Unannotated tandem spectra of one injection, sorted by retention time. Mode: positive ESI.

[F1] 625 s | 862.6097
mz & rel_int \\
115.075 & 0.37 \\
117.090 & 0.96 \\
157.102 & 0.58 \\
157.123 & 0.34 \\
175.133 & 1.00 \\
233.175 & 0.59 \\
244.163 & 0.56 \\
313.197 & 0.39 \\
389.251 & 0.83 \\
447.294 & 0.87 \\
505.334 & 0.84 \\
563.375 & 0.89 \\
621.417 & 0.56 \\
622.422 & 0.61 \\
679.458 & 0.52 \\
737.503 & 0.87 \\
795.543 & 0.45 \\
853.581 & 0.46 \\

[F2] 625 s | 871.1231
mz & rel_int \\
117.092 & 0.60 \\
157.122 & 0.39 \\
175.132 & 0.69 \\
186.125 & 0.39 \\
215.145 & 0.51 \\
233.174 & 0.33 \\
389.252 & 0.97 \\
447.292 & 1.00 \\
448.294 & 0.28 \\
505.336 & 0.70 \\
506.333 & 0.36 \\
563.376 & 0.44 \\
621.417 & 0.56 \\
622.422 & 0.44 \\
679.456 & 0.70 \\
737.503 & 0.47 \\
738.516 & 0.36 \\
853.588 & 0.38 \\

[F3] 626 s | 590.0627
mz & rel_int \\
87.102 & 0.10 \\
197.142 & 0.10 \\
267.173 & 0.12 \\
291.149 & 0.11 \\
313.196 & 0.14 \\
334.089 & 0.11 \\
351.242 & 0.10 \\
380.247 & 0.10 \\
389.250 & 0.14 \\
409.249 & 0.10 \\
423.280 & 0.13 \\
447.230 & 0.11 \\
467.300 & 0.11 \\
554.376 & 0.10 \\
563.376 & 0.16 \\
576.274 & 0.10 \\
587.404 & 0.15 \\
590.065 & 1.00 \\

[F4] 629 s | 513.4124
mz & rel_int \\
146.910 & 0.04 \\
159.028 & 0.04 \\
168.038 & 0.04 \\
226.006 & 0.04 \\
235.197 & 0.04 \\
237.143 & 0.04 \\
256.264 & 0.04 \\
270.275 & 0.04 \\
283.260 & 0.08 \\
308.805 & 0.05 \\
318.798 & 0.05 \\
341.340 & 0.04 \\
363.789 & 0.05 \\
406.795 & 0.05 \\
424.806 & 0.05 \\
426.794 & 0.06 \\
511.371 & 0.06 \\
513.410 & 1.00 \\

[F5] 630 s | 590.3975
mz & rel_int \\
115.076 & 0.17 \\
191.099 & 0.16 \\
206.908 & 0.18 \\
261.228 & 0.20 \\
288.949 & 0.17 \\
321.250 & 0.18 \\
322.207 & 0.23 \\
327.330 & 0.19 \\
389.253 & 0.25 \\
438.282 & 0.18 \\
447.286 & 0.19 \\
505.325 & 0.25 \\
525.340 & 0.18 \\
554.384 & 0.18 \\
563.375 & 0.20 \\
587.404 & 0.23 \\
588.490 & 0.21 \\
590.392 & 1.00 \\

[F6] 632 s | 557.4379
mz & rel_int \\
149.065 & 0.08 \\
175.086 & 0.11 \\
183.151 & 0.08 \\
195.065 & 0.08 \\
209.038 & 0.08 \\
223.099 & 0.08 \\
230.988 & 0.08 \\
236.910 & 0.09 \\
256.183 & 0.08 \\
263.149 & 0.08 \\
301.137 & 0.09 \\
322.311 & 0.10 \\
341.219 & 0.09 \\
413.097 & 0.10 \\
451.322 & 0.09 \\
472.043 & 0.08 \\
555.449 & 0.08 \\
557.437 & 1.00 \\

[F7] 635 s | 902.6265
mz & rel_int \\
157.124 & 0.14 \\
186.128 & 0.15 \\
215.143 & 0.05 \\
313.201 & 0.06 \\
322.232 & 0.05 \\
389.266 & 0.10 \\
505.337 & 0.12 \\
563.384 & 0.06 \\
619.404 & 0.05 \\
620.411 & 0.05 \\
621.414 & 0.06 \\
677.436 & 0.05 \\
737.508 & 0.09 \\
738.507 & 0.05 \\
795.532 & 0.06 \\
852.849 & 0.05 \\
900.148 & 0.06 \\
902.620 & 1.00 \\

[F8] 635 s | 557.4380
mz & rel_int \\
104.009 & 0.06 \\
114.061 & 0.07 \\
145.137 & 0.06 \\
263.133 & 0.06 \\
297.914 & 0.06 \\
333.207 & 0.08 \\
351.242 & 0.07 \\
352.096 & 0.07 \\
355.176 & 0.06 \\
380.141 & 0.06 \\
391.239 & 0.06 \\
393.254 & 0.07 \\
460.267 & 0.08 \\
497.406 & 0.06 \\
538.317 & 0.07 \\
554.512 & 0.09 \\
555.475 & 0.06 \\
557.439 & 1.00 \\

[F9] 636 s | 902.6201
mz & rel_int \\
117.092 & 0.07 \\
157.121 & 0.06 \\
175.133 & 0.07 \\
215.144 & 0.06 \\
233.173 & 0.05 \\
273.194 & 0.05 \\
389.250 & 0.08 \\
447.284 & 0.12 \\
505.342 & 0.06 \\
506.337 & 0.04 \\
563.371 & 0.06 \\
603.399 & 0.04 \\
621.425 & 0.05 \\
679.458 & 0.06 \\
680.457 & 0.06 \\
853.578 & 0.04 \\
874.631 & 0.05 \\
902.624 & 1.00 \\

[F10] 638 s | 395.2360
mz & rel_int \\
116.974 & 0.69 \\
125.096 & 0.47 \\
126.983 & 0.47 \\
134.096 & 1.00 \\
135.101 & 0.50 \\
158.027 & 0.41 \\
167.038 & 0.50 \\
170.993 & 0.57 \\
172.048 & 0.44 \\
173.010 & 0.59 \\
174.991 & 0.72 \\
188.023 & 0.49 \\
197.099 & 0.43 \\
200.205 & 0.45 \\
349.183 & 0.57 \\
349.233 & 0.46 \\
379.316 & 0.49 \\
395.240 & 0.82 \\

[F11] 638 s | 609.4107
mz & rel_int \\
117.097 & 0.07 \\
154.056 & 0.07 \\
155.080 & 0.06 \\
158.963 & 0.06 \\
175.127 & 0.06 \\
192.009 & 0.06 \\
203.086 & 0.06 \\
351.223 & 0.06 \\
408.773 & 0.08 \\
409.273 & 0.11 \\
439.312 & 0.07 \\
445.282 & 0.09 \\
447.286 & 0.06 \\
526.739 & 0.07 \\
563.375 & 0.10 \\
574.388 & 0.09 \\
606.924 & 0.06 \\
609.410 & 1.00 \\

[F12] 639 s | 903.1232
mz & rel_int \\
99.081 & 0.03 \\
117.090 & 0.05 \\
175.132 & 0.05 \\
186.124 & 0.03 \\
215.146 & 0.04 \\
389.249 & 0.06 \\
447.288 & 0.07 \\
448.299 & 0.03 \\
505.336 & 0.03 \\
563.378 & 0.04 \\
621.419 & 0.03 \\
679.459 & 0.06 \\
680.460 & 0.02 \\
737.495 & 0.04 \\
738.503 & 0.04 \\
795.536 & 0.04 \\
901.608 & 0.06 \\
903.124 & 1.00 \\

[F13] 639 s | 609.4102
mz & rel_int \\
108.086 & 0.06 \\
117.096 & 0.08 \\
273.187 & 0.05 \\
313.203 & 0.09 \\
329.190 & 0.07 \\
332.253 & 0.06 \\
389.254 & 0.15 \\
390.258 & 0.06 \\
409.261 & 0.10 \\
447.289 & 0.18 \\
467.304 & 0.13 \\
468.304 & 0.07 \\
496.326 & 0.08 \\
505.334 & 0.07 \\
506.327 & 0.08 \\
561.361 & 0.05 \\
607.424 & 0.05 \\
609.410 & 1.00 \\

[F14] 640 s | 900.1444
mz & rel_int \\
115.078 & 0.52 \\
117.092 & 0.68 \\
157.124 & 0.57 \\
175.131 & 0.98 \\
186.122 & 0.67 \\
389.246 & 0.92 \\
429.284 & 0.43 \\
447.292 & 0.71 \\
448.298 & 0.43 \\
505.333 & 0.75 \\
561.365 & 0.52 \\
563.373 & 1.00 \\
564.378 & 0.43 \\
621.419 & 0.60 \\
679.459 & 0.70 \\
737.503 & 0.70 \\
795.546 & 0.41 \\
853.580 & 0.62 \\

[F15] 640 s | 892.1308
mz & rel_int \\
115.075 & 0.53 \\
117.091 & 1.00 \\
175.132 & 0.79 \\
186.123 & 0.53 \\
206.139 & 0.34 \\
233.175 & 0.46 \\
389.250 & 0.70 \\
445.273 & 0.31 \\
447.292 & 0.82 \\
505.331 & 0.74 \\
563.376 & 0.42 \\
621.418 & 0.82 \\
622.417 & 0.32 \\
679.456 & 0.79 \\
737.500 & 0.69 \\
738.512 & 0.69 \\
795.541 & 0.65 \\
853.587 & 0.34 \\

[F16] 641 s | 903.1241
mz & rel_int \\
99.081 & 0.03 \\
117.092 & 0.03 \\
186.123 & 0.04 \\
331.221 & 0.02 \\
389.251 & 0.05 \\
447.292 & 0.03 \\
505.333 & 0.05 \\
563.377 & 0.04 \\
564.373 & 0.03 \\
621.420 & 0.05 \\
622.421 & 0.04 \\
679.461 & 0.03 \\
680.465 & 0.02 \\
737.499 & 0.04 \\
853.582 & 0.03 \\
854.589 & 0.03 \\
901.616 & 0.05 \\
903.123 & 1.00 \\

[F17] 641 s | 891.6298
mz & rel_int \\
117.090 & 0.84 \\
157.105 & 0.36 \\
157.121 & 1.00 \\
177.119 & 0.42 \\
186.124 & 0.47 \\
215.144 & 0.36 \\
233.174 & 0.69 \\
291.218 & 0.36 \\
331.210 & 0.38 \\
389.251 & 0.71 \\
445.277 & 0.40 \\
447.293 & 0.56 \\
503.322 & 0.41 \\
505.332 & 0.44 \\
563.375 & 0.53 \\
621.415 & 0.69 \\
679.457 & 0.90 \\
737.503 & 0.55 \\

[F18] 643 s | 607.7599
mz & rel_int \\
117.090 & 0.32 \\
174.070 & 0.34 \\
313.201 & 0.38 \\
331.208 & 0.25 \\
351.724 & 0.31 \\
369.244 & 0.25 \\
371.236 & 0.27 \\
380.257 & 0.32 \\
380.753 & 0.25 \\
389.247 & 0.46 \\
409.277 & 0.30 \\
409.772 & 0.38 \\
438.779 & 0.31 \\
447.291 & 0.49 \\
467.814 & 0.29 \\
505.332 & 1.00 \\
517.285 & 0.28 \\
563.374 & 0.52 \\

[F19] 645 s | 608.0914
mz & rel_int \\
117.096 & 0.48 \\
175.128 & 0.50 \\
215.143 & 0.66 \\
244.158 & 0.36 \\
371.244 & 0.44 \\
371.735 & 0.49 \\
380.245 & 0.74 \\
381.292 & 0.54 \\
389.243 & 0.56 \\
438.789 & 0.68 \\
447.289 & 0.75 \\
468.349 & 0.36 \\
503.312 & 0.43 \\
505.331 & 1.00 \\
525.352 & 0.56 \\
563.368 & 0.85 \\
583.894 & 0.39 \\
604.737 & 0.36 \\

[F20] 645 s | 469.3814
mz & rel_int \\
86.097 & 0.06 \\
126.051 & 0.05 \\
160.090 & 0.04 \\
162.983 & 0.04 \\
169.016 & 0.05 \\
178.060 & 0.05 \\
180.984 & 0.06 \\
185.012 & 0.08 \\
190.945 & 0.04 \\
273.118 & 0.04 \\
287.173 & 0.06 \\
337.148 & 0.05 \\
371.252 & 0.04 \\
383.286 & 0.04 \\
430.293 & 0.05 \\
466.534 & 0.07 \\
467.528 & 0.06 \\
469.385 & 1.00 \\

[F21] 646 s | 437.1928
mz & rel_int \\
123.116 & 0.15 \\
126.971 & 0.14 \\
142.001 & 0.13 \\
149.022 & 0.19 \\
162.985 & 0.13 \\
176.021 & 0.14 \\
176.800 & 0.21 \\
187.003 & 0.14 \\
187.030 & 0.13 \\
195.110 & 0.13 \\
204.977 & 0.13 \\
211.080 & 0.13 \\
214.255 & 0.13 \\
231.072 & 0.13 \\
303.127 & 0.14 \\
353.152 & 0.13 \\
435.370 & 0.16 \\
437.192 & 1.00 \\

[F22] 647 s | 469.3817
mz & rel_int \\
114.093 & 0.03 \\
134.031 & 0.03 \\
172.998 & 0.04 \\
181.051 & 0.03 \\
186.893 & 0.03 \\
189.004 & 0.03 \\
195.029 & 0.03 \\
225.043 & 0.03 \\
238.117 & 0.03 \\
247.092 & 0.03 \\
256.275 & 0.03 \\
282.087 & 0.03 \\
287.176 & 0.06 \\
288.174 & 0.05 \\
336.809 & 0.03 \\
339.188 & 0.03 \\
466.543 & 0.05 \\
469.384 & 1.00 \\

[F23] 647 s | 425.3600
mz & rel_int \\
95.087 & 0.06 \\
126.981 & 0.04 \\
128.980 & 0.04 \\
144.997 & 0.05 \\
153.000 & 0.05 \\
159.977 & 0.05 \\
165.021 & 0.05 \\
170.993 & 0.07 \\
174.990 & 0.13 \\
175.008 & 0.06 \\
183.055 & 0.05 \\
184.982 & 0.05 \\
186.014 & 0.04 \\
201.029 & 0.08 \\
335.147 & 0.05 \\
341.197 & 0.06 \\
422.425 & 0.05 \\
425.360 & 1.00 \\

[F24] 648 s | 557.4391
mz & rel_int \\
89.062 & 0.11 \\
146.912 & 0.11 \\
173.038 & 0.13 \\
269.194 & 0.11 \\
287.012 & 0.13 \\
294.213 & 0.11 \\
304.270 & 0.16 \\
305.965 & 0.15 \\
306.803 & 0.11 \\
335.136 & 0.12 \\
343.238 & 0.11 \\
373.227 & 0.16 \\
391.109 & 0.12 \\
492.325 & 0.14 \\
555.224 & 0.12 \\
555.391 & 0.12 \\
555.474 & 0.13 \\
557.439 & 1.00 \\

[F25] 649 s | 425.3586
mz & rel_int \\
126.968 & 0.11 \\
153.020 & 0.11 \\
167.012 & 0.13 \\
170.996 & 0.15 \\
172.990 & 0.14 \\
173.010 & 0.20 \\
174.989 & 0.10 \\
175.030 & 0.09 \\
181.052 & 0.11 \\
184.988 & 0.15 \\
185.010 & 0.09 \\
189.004 & 0.14 \\
199.027 & 0.11 \\
337.163 & 0.12 \\
359.212 & 0.10 \\
379.211 & 0.10 \\
387.211 & 0.10 \\
425.361 & 1.00 \\

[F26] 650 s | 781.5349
mz & rel_int \\
124.088 & 0.06 \\
221.164 & 0.07 \\
315.209 & 0.06 \\
439.283 & 0.06 \\
492.554 & 0.06 \\
496.324 & 0.09 \\
505.286 & 0.09 \\
506.290 & 0.06 \\
524.265 & 0.07 \\
574.367 & 0.06 \\
613.911 & 0.07 \\
641.419 & 0.08 \\
709.480 & 0.12 \\
764.195 & 0.14 \\
778.523 & 0.09 \\
779.036 & 0.06 \\
779.530 & 0.17 \\
781.535 & 1.00 \\

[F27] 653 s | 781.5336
mz & rel_int \\
186.128 & 0.05 \\
293.177 & 0.05 \\
369.165 & 0.08 \\
395.287 & 0.06 \\
409.230 & 0.06 \\
437.229 & 0.16 \\
555.890 & 0.05 \\
642.411 & 0.05 \\
681.484 & 0.09 \\
682.382 & 0.05 \\
682.480 & 0.10 \\
709.469 & 0.06 \\
709.568 & 0.05 \\
710.486 & 0.09 \\
777.484 & 0.07 \\
779.516 & 0.08 \\
779.595 & 0.05 \\
781.533 & 1.00 \\

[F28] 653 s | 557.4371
mz & rel_int \\
104.998 & 0.10 \\
115.099 & 0.08 \\
235.011 & 0.08 \\
239.127 & 0.09 \\
289.252 & 0.08 \\
300.296 & 0.08 \\
301.137 & 0.08 \\
315.202 & 0.11 \\
327.230 & 0.08 \\
354.303 & 0.08 \\
362.204 & 0.08 \\
369.156 & 0.08 \\
373.926 & 0.09 \\
383.134 & 0.08 \\
414.091 & 0.08 \\
489.312 & 0.08 \\
555.452 & 0.10 \\
557.438 & 1.00 \\

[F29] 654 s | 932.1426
mz & rel_int \\
115.076 & 0.05 \\
134.093 & 0.04 \\
157.120 & 0.06 \\
178.118 & 0.04 \\
185.112 & 0.04 \\
186.117 & 0.04 \\
445.273 & 0.04 \\
505.327 & 0.05 \\
563.372 & 0.04 \\
564.398 & 0.04 \\
621.419 & 0.07 \\
680.457 & 0.04 \\
737.500 & 0.06 \\
739.483 & 0.04 \\
854.562 & 0.04 \\
925.738 & 0.04 \\
930.626 & 0.14 \\
932.143 & 1.00 \\

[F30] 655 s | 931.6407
mz & rel_int \\
117.090 & 0.06 \\
157.104 & 0.05 \\
175.132 & 0.06 \\
186.122 & 0.07 \\
215.142 & 0.03 \\
233.173 & 0.04 \\
235.160 & 0.05 \\
447.296 & 0.04 \\
448.300 & 0.04 \\
505.334 & 0.05 \\
563.375 & 0.05 \\
621.412 & 0.05 \\
679.457 & 0.04 \\
680.466 & 0.06 \\
737.498 & 0.05 \\
796.563 & 0.04 \\
911.639 & 0.04 \\
931.642 & 1.00 \\

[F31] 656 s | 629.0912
mz & rel_int \\
175.130 & 0.07 \\
232.119 & 0.08 \\
282.163 & 0.10 \\
331.209 & 0.08 \\
362.184 & 0.08 \\
373.230 & 0.08 \\
409.271 & 0.12 \\
418.249 & 0.15 \\
438.782 & 0.10 \\
447.287 & 0.11 \\
474.314 & 0.66 \\
475.321 & 0.11 \\
525.353 & 0.08 \\
530.372 & 0.61 \\
531.380 & 0.16 \\
586.435 & 0.49 \\
587.440 & 0.19 \\
629.092 & 1.00 \\

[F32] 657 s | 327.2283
mz & rel_int \\
95.084 & 0.06 \\
110.919 & 0.06 \\
127.973 & 0.06 \\
174.863 & 0.08 \\
202.869 & 0.08 \\
215.064 & 0.08 \\
215.887 & 0.06 \\
217.882 & 0.09 \\
217.906 & 0.07 \\
220.870 & 0.07 \\
232.118 & 0.06 \\
232.854 & 0.07 \\
233.900 & 0.07 \\
235.896 & 0.13 \\
251.910 & 0.06 \\
258.887 & 0.06 \\
325.217 & 0.09 \\
327.228 & 1.00 \\

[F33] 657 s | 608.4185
mz & rel_int \\
111.118 & 0.04 \\
199.024 & 0.03 \\
221.016 & 0.03 \\
221.096 & 0.03 \\
299.301 & 0.03 \\
308.120 & 0.03 \\
311.198 & 0.04 \\
316.173 & 0.05 \\
317.174 & 0.03 \\
327.228 & 0.03 \\
329.245 & 0.04 \\
438.203 & 0.03 \\
457.328 & 0.03 \\
501.278 & 0.04 \\
604.173 & 0.03 \\
605.087 & 0.03 \\
606.484 & 0.04 \\
608.416 & 1.00 \\

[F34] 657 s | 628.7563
mz & rel_int \\
380.249 & 0.06 \\
389.249 & 0.09 \\
400.758 & 0.07 \\
409.267 & 0.06 \\
418.247 & 0.08 \\
447.290 & 0.08 \\
449.291 & 0.05 \\
467.812 & 0.05 \\
474.309 & 0.22 \\
496.333 & 0.06 \\
505.330 & 0.06 \\
525.362 & 0.05 \\
530.373 & 0.21 \\
531.374 & 0.08 \\
563.375 & 0.10 \\
586.431 & 0.27 \\
587.448 & 0.06 \\
628.757 & 1.00 \\

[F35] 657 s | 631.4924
mz & rel_int \\
98.032 & 0.06 \\
259.172 & 0.05 \\
305.245 & 0.05 \\
324.207 & 0.05 \\
418.247 & 0.07 \\
419.246 & 0.07 \\
474.313 & 0.37 \\
475.314 & 0.07 \\
530.372 & 0.19 \\
531.381 & 0.06 \\
531.764 & 0.05 \\
532.373 & 0.05 \\
586.431 & 0.19 \\
587.440 & 0.10 \\
628.757 & 1.00 \\
629.092 & 0.68 \\
629.428 & 0.66 \\
629.758 & 0.26 \\

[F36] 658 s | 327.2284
mz & rel_int \\
115.966 & 0.06 \\
116.972 & 0.08 \\
117.959 & 0.08 \\
130.997 & 0.06 \\
210.884 & 0.07 \\
215.891 & 0.10 \\
217.884 & 0.08 \\
220.869 & 0.15 \\
220.971 & 0.05 \\
222.862 & 0.07 \\
230.861 & 0.06 \\
233.898 & 0.07 \\
240.884 & 0.05 \\
243.886 & 0.08 \\
251.912 & 0.06 \\
263.889 & 0.07 \\
325.215 & 0.12 \\
327.227 & 1.00 \\

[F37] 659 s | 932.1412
mz & rel_int \\
99.079 & 0.03 \\
117.090 & 0.05 \\
175.132 & 0.03 \\
215.144 & 0.04 \\
233.172 & 0.05 \\
389.251 & 0.03 \\
447.293 & 0.03 \\
448.299 & 0.03 \\
563.374 & 0.05 \\
622.418 & 0.03 \\
679.455 & 0.04 \\
680.460 & 0.04 \\
737.506 & 0.03 \\
795.541 & 0.04 \\
796.552 & 0.04 \\
853.585 & 0.03 \\
930.627 & 0.03 \\
932.141 & 1.00 \\

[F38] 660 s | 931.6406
mz & rel_int \\
117.091 & 0.03 \\
157.105 & 0.02 \\
157.122 & 0.02 \\
186.123 & 0.03 \\
233.172 & 0.02 \\
331.210 & 0.02 \\
389.248 & 0.06 \\
447.290 & 0.03 \\
505.329 & 0.03 \\
563.371 & 0.02 \\
564.373 & 0.02 \\
621.414 & 0.03 \\
622.409 & 0.02 \\
679.453 & 0.02 \\
680.459 & 0.02 \\
737.490 & 0.02 \\
795.541 & 0.02 \\
931.639 & 1.00 \\

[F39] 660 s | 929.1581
mz & rel_int \\
115.077 & 0.42 \\
117.091 & 0.44 \\
175.131 & 0.61 \\
186.122 & 0.76 \\
264.178 & 0.38 \\
273.190 & 0.32 \\
389.247 & 0.51 \\
447.292 & 0.44 \\
505.327 & 0.93 \\
506.334 & 0.36 \\
563.375 & 1.00 \\
621.418 & 0.67 \\
679.461 & 0.76 \\
680.463 & 0.33 \\
737.504 & 0.69 \\
795.541 & 0.77 \\
853.575 & 0.36 \\
911.615 & 0.44 \\

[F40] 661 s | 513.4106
mz & rel_int \\
157.028 & 0.04 \\
225.035 & 0.05 \\
256.272 & 0.06 \\
284.263 & 0.04 \\
287.166 & 0.04 \\
322.167 & 0.04 \\
327.229 & 0.04 \\
331.123 & 0.07 \\
343.168 & 0.05 \\
345.193 & 0.06 \\
352.176 & 0.04 \\
354.807 & 0.04 \\
448.259 & 0.04 \\
469.387 & 0.05 \\
470.373 & 0.06 \\
473.290 & 0.04 \\
510.348 & 0.04 \\
513.411 & 1.00 \\

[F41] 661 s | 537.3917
mz & rel_int \\
80.954 & 0.10 \\
147.119 & 0.10 \\
183.061 & 0.11 \\
272.163 & 0.09 \\
283.266 & 0.10 \\
291.806 & 0.10 \\
303.163 & 0.11 \\
308.989 & 0.10 \\
310.143 & 0.09 \\
317.064 & 0.10 \\
318.789 & 0.16 \\
325.211 & 0.10 \\
327.224 & 0.11 \\
363.793 & 0.16 \\
397.799 & 0.11 \\
535.323 & 0.53 \\
535.415 & 0.13 \\
537.393 & 1.00 \\

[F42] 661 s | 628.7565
mz & rel_int \\
117.090 & 0.06 \\
313.196 & 0.05 \\
331.206 & 0.04 \\
342.217 & 0.04 \\
351.229 & 0.04 \\
371.236 & 0.04 \\
380.241 & 0.04 \\
389.248 & 0.09 \\
409.268 & 0.09 \\
409.761 & 0.04 \\
438.281 & 0.04 \\
438.782 & 0.05 \\
448.294 & 0.04 \\
496.329 & 0.04 \\
505.331 & 0.06 \\
621.417 & 0.07 \\
622.419 & 0.04 \\
628.756 & 1.00 \\

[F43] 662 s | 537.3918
mz & rel_int \\
125.073 & 0.07 \\
158.965 & 0.08 \\
170.056 & 0.09 \\
264.272 & 0.08 \\
269.086 & 0.08 \\
281.135 & 0.07 \\
284.302 & 0.10 \\
289.110 & 0.08 \\
311.295 & 0.13 \\
318.791 & 0.10 \\
330.252 & 0.08 \\
371.153 & 0.08 \\
381.797 & 0.16 \\
408.776 & 0.07 \\
426.799 & 0.07 \\
438.228 & 0.09 \\
535.322 & 0.49 \\
537.391 & 1.00 \\

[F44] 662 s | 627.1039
mz & rel_int \\
273.185 & 0.65 \\
379.739 & 0.54 \\
389.250 & 0.80 \\
409.264 & 0.76 \\
429.276 & 0.72 \\
438.290 & 0.69 \\
439.299 & 0.77 \\
447.288 & 1.00 \\
467.301 & 0.68 \\
496.325 & 1.00 \\
505.330 & 0.71 \\
563.378 & 0.69 \\
574.370 & 0.67 \\
621.420 & 0.69 \\
622.416 & 0.60 \\
623.362 & 0.64 \\
624.376 & 0.82 \\
625.373 & 0.88 \\

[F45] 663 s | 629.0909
mz & rel_int \\
117.090 & 0.03 \\
175.131 & 0.05 \\
186.123 & 0.05 \\
313.195 & 0.03 \\
342.220 & 0.04 \\
380.247 & 0.03 \\
389.249 & 0.06 \\
409.264 & 0.05 \\
409.765 & 0.03 \\
438.284 & 0.06 \\
447.293 & 0.06 \\
467.310 & 0.08 \\
497.320 & 0.03 \\
505.337 & 0.05 \\
506.335 & 0.04 \\
563.376 & 0.06 \\
621.410 & 0.04 \\
629.091 & 1.00 \\

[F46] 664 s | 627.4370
mz & rel_int \\
117.093 & 0.39 \\
322.201 & 0.36 \\
331.203 & 0.36 \\
380.245 & 0.71 \\
389.252 & 0.31 \\
409.267 & 0.50 \\
409.764 & 0.33 \\
429.272 & 0.43 \\
438.285 & 0.81 \\
447.291 & 0.51 \\
448.288 & 0.38 \\
467.307 & 0.36 \\
505.336 & 1.00 \\
506.333 & 0.34 \\
561.350 & 0.35 \\
563.374 & 0.34 \\
621.418 & 0.38 \\
625.389 & 0.32 \\

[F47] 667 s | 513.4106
mz & rel_int \\
102.090 & 0.05 \\
109.103 & 0.05 \\
143.976 & 0.06 \\
167.088 & 0.06 \\
239.090 & 0.05 \\
256.262 & 0.14 \\
274.274 & 0.06 \\
283.139 & 0.05 \\
283.265 & 0.10 \\
332.977 & 0.06 \\
336.797 & 0.06 \\
341.196 & 0.06 \\
343.223 & 0.07 \\
381.796 & 0.06 \\
447.204 & 0.06 \\
451.354 & 0.05 \\
471.317 & 0.05 \\
513.411 & 1.00 \\

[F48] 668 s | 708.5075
mz & rel_int \\
183.043 & 0.14 \\
214.149 & 0.14 \\
263.123 & 0.13 \\
291.236 & 0.12 \\
439.202 & 0.17 \\
495.266 & 0.70 \\
496.273 & 0.38 \\
533.103 & 0.15 \\
540.009 & 0.15 \\
551.324 & 1.00 \\
552.327 & 0.27 \\
564.612 & 0.15 \\
607.387 & 0.96 \\
608.390 & 0.51 \\
609.396 & 0.17 \\
663.453 & 0.98 \\
664.449 & 0.31 \\
665.454 & 0.17 \\

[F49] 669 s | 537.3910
mz & rel_int \\
102.092 & 0.04 \\
185.017 & 0.04 \\
201.020 & 0.04 \\
213.025 & 0.04 \\
244.831 & 0.04 \\
274.282 & 0.04 \\
283.261 & 0.06 \\
343.220 & 0.05 \\
371.209 & 0.05 \\
373.235 & 0.04 \\
381.800 & 0.05 \\
408.787 & 0.08 \\
426.793 & 0.04 \\
453.772 & 0.05 \\
469.135 & 0.04 \\
535.320 & 0.21 \\
535.454 & 0.04 \\
537.393 & 1.00 \\

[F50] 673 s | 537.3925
mz & rel_int \\
85.100 & 0.05 \\
256.258 & 0.05 \\
288.043 & 0.04 \\
292.275 & 0.04 \\
301.134 & 0.04 \\
307.799 & 0.04 \\
311.292 & 0.06 \\
325.088 & 0.05 \\
336.802 & 0.04 \\
343.226 & 0.09 \\
354.803 & 0.04 \\
364.791 & 0.04 \\
378.791 & 0.04 \\
421.040 & 0.05 \\
453.780 & 0.06 \\
471.795 & 0.06 \\
535.322 & 0.26 \\
537.393 & 1.00 \\

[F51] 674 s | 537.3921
mz & rel_int \\
133.943 & 0.03 \\
157.105 & 0.03 \\
180.868 & 0.03 \\
183.048 & 0.03 \\
193.159 & 0.03 \\
227.172 & 0.03 \\
245.124 & 0.03 \\
256.264 & 0.08 \\
311.294 & 0.04 \\
324.128 & 0.03 \\
367.152 & 0.03 \\
369.206 & 0.07 \\
373.233 & 0.03 \\
449.244 & 0.03 \\
466.096 & 0.03 \\
489.808 & 0.04 \\
535.325 & 0.11 \\
537.392 & 1.00 \\

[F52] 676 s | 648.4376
mz & rel_int \\
117.093 & 0.05 \\
327.225 & 0.04 \\
331.204 & 0.05 \\
380.247 & 0.07 \\
380.738 & 0.05 \\
389.242 & 0.05 \\
409.257 & 0.05 \\
429.306 & 0.04 \\
438.783 & 0.04 \\
447.290 & 0.08 \\
467.301 & 0.06 \\
496.325 & 0.06 \\
563.376 & 0.05 \\
621.416 & 0.05 \\
639.687 & 0.04 \\
645.489 & 0.10 \\
646.496 & 0.08 \\
648.436 & 1.00 \\

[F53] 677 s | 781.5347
mz & rel_int \\
97.062 & 0.05 \\
121.954 & 0.05 \\
158.962 & 0.04 \\
167.924 & 0.05 \\
223.000 & 0.04 \\
244.163 & 0.05 \\
331.194 & 0.05 \\
409.254 & 0.04 \\
467.305 & 0.04 \\
470.880 & 0.04 \\
495.327 & 0.05 \\
496.810 & 0.05 \\
497.324 & 0.08 \\
597.283 & 0.04 \\
779.515 & 0.08 \\
779.671 & 0.16 \\
779.983 & 0.04 \\
781.532 & 1.00 \\

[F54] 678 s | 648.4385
mz & rel_int \\
117.088 & 0.06 \\
313.192 & 0.04 \\
380.253 & 0.05 \\
389.255 & 0.06 \\
390.261 & 0.04 \\
400.262 & 0.05 \\
409.259 & 0.10 \\
438.288 & 0.07 \\
438.783 & 0.05 \\
447.295 & 0.07 \\
467.811 & 0.03 \\
505.329 & 0.05 \\
621.421 & 0.04 \\
622.412 & 0.04 \\
642.918 & 0.04 \\
645.493 & 0.06 \\
646.486 & 0.12 \\
648.438 & 1.00 \\

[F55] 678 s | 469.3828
mz & rel_int \\
131.004 & 0.04 \\
157.155 & 0.04 \\
184.987 & 0.07 \\
185.010 & 0.07 \\
187.028 & 0.04 \\
203.051 & 0.04 \\
226.110 & 0.04 \\
287.178 & 0.06 \\
292.962 & 0.04 \\
311.134 & 0.04 \\
337.161 & 0.04 \\
343.214 & 0.04 \\
379.074 & 0.04 \\
396.321 & 0.04 \\
426.096 & 0.05 \\
466.534 & 0.11 \\
467.250 & 0.06 \\
469.383 & 1.00 \\

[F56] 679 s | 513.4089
mz & rel_int \\
87.042 & 0.05 \\
166.993 & 0.05 \\
219.061 & 0.05 \\
226.992 & 0.04 \\
274.270 & 0.04 \\
280.762 & 0.05 \\
283.259 & 0.08 \\
286.183 & 0.05 \\
341.217 & 0.05 \\
341.258 & 0.05 \\
352.676 & 0.05 \\
377.164 & 0.05 \\
378.814 & 0.05 \\
379.279 & 0.04 \\
446.069 & 0.05 \\
476.001 & 0.05 \\
511.525 & 0.06 \\
513.409 & 1.00 \\

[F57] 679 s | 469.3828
mz & rel_int \\
101.072 & 0.05 \\
113.107 & 0.05 \\
115.966 & 0.05 \\
125.024 & 0.05 \\
130.978 & 0.05 \\
160.200 & 0.05 \\
162.019 & 0.05 \\
173.003 & 0.05 \\
180.983 & 0.05 \\
187.006 & 0.06 \\
201.019 & 0.05 \\
291.086 & 0.05 \\
315.186 & 0.05 \\
319.133 & 0.05 \\
339.177 & 0.07 \\
466.528 & 0.11 \\
467.529 & 0.06 \\
469.383 & 1.00 \\

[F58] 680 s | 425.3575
mz & rel_int \\
115.966 & 0.07 \\
127.986 & 0.07 \\
130.998 & 0.09 \\
155.015 & 0.07 \\
157.019 & 0.07 \\
167.011 & 0.08 \\
167.035 & 0.07 \\
169.010 & 0.07 \\
177.037 & 0.07 \\
184.983 & 0.07 \\
185.009 & 0.12 \\
229.051 & 0.10 \\
285.121 & 0.07 \\
289.133 & 0.07 \\
341.190 & 0.12 \\
359.204 & 0.08 \\
379.112 & 0.07 \\
425.358 & 1.00 \\

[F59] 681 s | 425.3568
mz & rel_int \\
116.970 & 0.09 \\
147.008 & 0.10 \\
160.988 & 0.07 \\
165.026 & 0.05 \\
169.015 & 0.05 \\
170.994 & 0.20 \\
173.009 & 0.06 \\
174.992 & 0.07 \\
179.034 & 0.05 \\
180.949 & 0.05 \\
184.984 & 0.05 \\
187.026 & 0.06 \\
189.016 & 0.07 \\
201.020 & 0.06 \\
203.021 & 0.09 \\
281.111 & 0.05 \\
377.219 & 0.05 \\
425.358 & 1.00 \\

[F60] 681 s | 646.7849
mz & rel_int \\
313.198 & 0.42 \\
371.238 & 0.54 \\
380.244 & 0.60 \\
387.231 & 0.34 \\
389.249 & 0.35 \\
390.242 & 0.50 \\
409.769 & 0.46 \\
437.782 & 0.39 \\
438.285 & 0.32 \\
438.790 & 0.50 \\
447.290 & 1.00 \\
448.290 & 0.74 \\
467.299 & 0.38 \\
467.799 & 0.36 \\
496.323 & 0.40 \\
525.345 & 0.31 \\
563.366 & 0.33 \\
621.409 & 0.55 \\

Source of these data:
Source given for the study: environmental samples
Mass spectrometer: maXis
Preparation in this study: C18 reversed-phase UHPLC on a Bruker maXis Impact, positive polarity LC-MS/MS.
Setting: cave
Material: bacterial isolate
Data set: Cave Bacteria Metabolic Profiling
Tags: Cave Bacteria
